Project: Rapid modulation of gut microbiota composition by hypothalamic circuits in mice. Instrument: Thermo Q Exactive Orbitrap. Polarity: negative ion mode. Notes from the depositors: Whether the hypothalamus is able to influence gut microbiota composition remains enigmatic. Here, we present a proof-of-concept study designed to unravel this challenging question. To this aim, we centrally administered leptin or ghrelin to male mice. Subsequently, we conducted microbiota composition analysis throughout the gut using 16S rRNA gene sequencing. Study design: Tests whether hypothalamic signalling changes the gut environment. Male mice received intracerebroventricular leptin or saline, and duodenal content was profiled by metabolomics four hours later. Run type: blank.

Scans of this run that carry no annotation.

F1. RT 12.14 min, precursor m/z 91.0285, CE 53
n	ProductMz	norm. int.
1	76.8764	1.00
2	72.7813	0.95
3	65.8479	0.89
4	60.5990	0.84
5	54.8473	0.96
6	51.7724	0.84

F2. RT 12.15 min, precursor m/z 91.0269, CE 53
n	ProductMz	norm. int.
1	62.6168	1.00

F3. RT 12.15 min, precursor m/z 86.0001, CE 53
n	ProductMz	norm. int.
1	76.2830	1.00
2	69.1297	0.73
3	54.2664	0.69

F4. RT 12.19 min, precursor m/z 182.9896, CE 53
n	ProductMz	norm. int.
1	112.9871	0.24
2	68.9958	1.00

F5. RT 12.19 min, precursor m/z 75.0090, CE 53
n	ProductMz	norm. int.
1	75.0091	1.00

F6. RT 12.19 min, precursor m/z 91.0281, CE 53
n	ProductMz	norm. int.
1	86.7716	0.92
2	83.3397	0.99
3	73.4538	0.90
4	57.7476	0.83
5	56.4374	0.81
6	54.1171	0.80
7	53.7214	1.00
8	52.3919	0.88
9	50.6177	0.81

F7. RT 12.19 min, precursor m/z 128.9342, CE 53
n	ProductMz	norm. int.
1	116.3790	0.40
2	114.4749	0.31
3	91.9913	0.67
4	84.9436	1.00
5	62.1842	0.30
6	61.6513	0.27
7	59.4497	0.34

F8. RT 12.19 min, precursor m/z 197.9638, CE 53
n	ProductMz	norm. int.
1	182.4145	0.07
2	123.6503	0.08
3	103.3323	0.07
4	97.2067	0.07
5	91.9934	0.13
6	84.2796	0.08
7	82.1432	0.07
8	70.6199	0.07
9	68.9959	0.11
10	66.8107	0.06
11	61.9883	1.00

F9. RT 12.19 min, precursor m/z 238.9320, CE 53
n	ProductMz	norm. int.
1	217.0968	1.00
2	113.6256	0.81
3	81.8043	0.90

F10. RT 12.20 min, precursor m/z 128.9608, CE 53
n	ProductMz	norm. int.
1	119.8783	0.38
2	91.9934	0.40
3	84.9438	1.00
4	70.0755	0.33

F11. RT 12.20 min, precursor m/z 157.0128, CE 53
n	ProductMz	norm. int.
1	91.9943	0.90
2	91.9889	1.00
3	62.6091	0.40
4	55.6915	0.34
5	55.5537	0.38
6	51.5751	0.33
7	50.1182	0.33

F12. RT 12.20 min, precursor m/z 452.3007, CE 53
n	ProductMz	norm. int.
1	440.0067	1.00
2	227.3017	0.92
3	160.9788	0.90
4	99.7709	0.93
5	98.1094	0.86
6	65.4050	0.70
7	58.5044	0.72

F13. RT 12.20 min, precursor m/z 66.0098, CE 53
n	ProductMz	norm. int.
1	66.0098	1.00
2	63.0873	0.06
3	58.5056	0.04
4	56.1801	0.05

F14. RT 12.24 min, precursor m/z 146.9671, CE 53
n	ProductMz	norm. int.
1	61.9883	1.00

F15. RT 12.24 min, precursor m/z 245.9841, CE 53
n	ProductMz	norm. int.
1	130.1290	0.04
2	61.9883	1.00

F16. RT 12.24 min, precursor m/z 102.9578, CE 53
n	ProductMz	norm. int.
1	94.1703	1.00
2	85.5022	0.78
3	81.7432	0.93
4	63.0680	0.74
5	59.3355	0.77
6	55.8308	0.82
7	50.5942	0.69

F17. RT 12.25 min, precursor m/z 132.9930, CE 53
n	ProductMz	norm. int.
1	114.8160	0.19
2	102.1601	0.20
3	85.2462	0.17
4	83.1243	0.18
5	78.2929	0.17
6	73.0447	0.18
7	70.2433	0.17
8	68.9959	1.00

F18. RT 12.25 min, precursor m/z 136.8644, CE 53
n	ProductMz	norm. int.
1	136.8642	1.00
2	126.5993	0.30
3	105.4874	0.33
4	75.5682	0.35
5	66.8815	0.29
6	66.2942	0.24

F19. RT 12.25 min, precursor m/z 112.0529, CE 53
n	ProductMz	norm. int.
1	112.0533	1.00
2	98.2061	0.42
3	94.1136	0.39
4	85.1381	0.39
5	84.1803	0.40
6	68.2575	0.37
7	67.7167	0.36

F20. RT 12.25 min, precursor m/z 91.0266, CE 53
n	ProductMz	norm. int.
1	72.3914	1.00
2	61.9305	0.84
3	60.9801	0.94
4	59.1695	0.84
5	52.6664	0.93

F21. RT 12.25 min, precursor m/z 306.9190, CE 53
n	ProductMz	norm. int.
1	286.9302	0.56
2	274.8257	0.59
3	250.0961	0.61
4	228.7782	0.67
5	91.9924	1.00

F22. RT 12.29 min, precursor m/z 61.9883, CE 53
n	ProductMz	norm. int.
1	61.9883	1.00

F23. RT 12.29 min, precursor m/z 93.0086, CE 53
n	ProductMz	norm. int.
1	93.0104	1.00
2	65.5040	0.39
3	65.0148	0.46
4	60.2905	0.45
5	59.8790	0.50
6	59.1257	0.43
7	57.0353	0.40

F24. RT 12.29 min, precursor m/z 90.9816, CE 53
n	ProductMz	norm. int.
1	75.6865	0.92
2	75.6019	1.00
3	70.8979	0.82
4	57.1327	0.83

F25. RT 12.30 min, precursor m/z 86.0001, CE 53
n	ProductMz	norm. int.
1	86.0003	1.00
2	74.1310	0.18
3	66.8739	0.17
4	51.9665	0.16

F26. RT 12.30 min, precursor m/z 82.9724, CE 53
n	ProductMz	norm. int.
1	66.8248	1.00

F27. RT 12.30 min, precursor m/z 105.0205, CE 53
n	ProductMz	norm. int.
1	93.1072	0.23
2	91.9909	0.97
3	87.0411	0.20
4	59.0138	1.00

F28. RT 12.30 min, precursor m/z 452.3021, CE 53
n	ProductMz	norm. int.
1	410.0086	0.31
2	100.9194	0.24
3	91.9911	1.00
4	79.0082	0.26

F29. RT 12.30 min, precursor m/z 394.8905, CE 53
n	ProductMz	norm. int.
1	326.1172	0.62
2	165.1989	0.57
3	155.0917	0.60
4	91.9900	1.00
5	87.9258	0.89

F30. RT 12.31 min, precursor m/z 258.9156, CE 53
n	ProductMz	norm. int.
1	124.9346	0.64
2	95.5900	0.66
3	91.9897	1.00
4	83.0060	0.61
5	74.3484	0.59
6	64.6708	0.59
7	63.6649	0.61
8	62.3931	0.60
9	50.7100	0.59
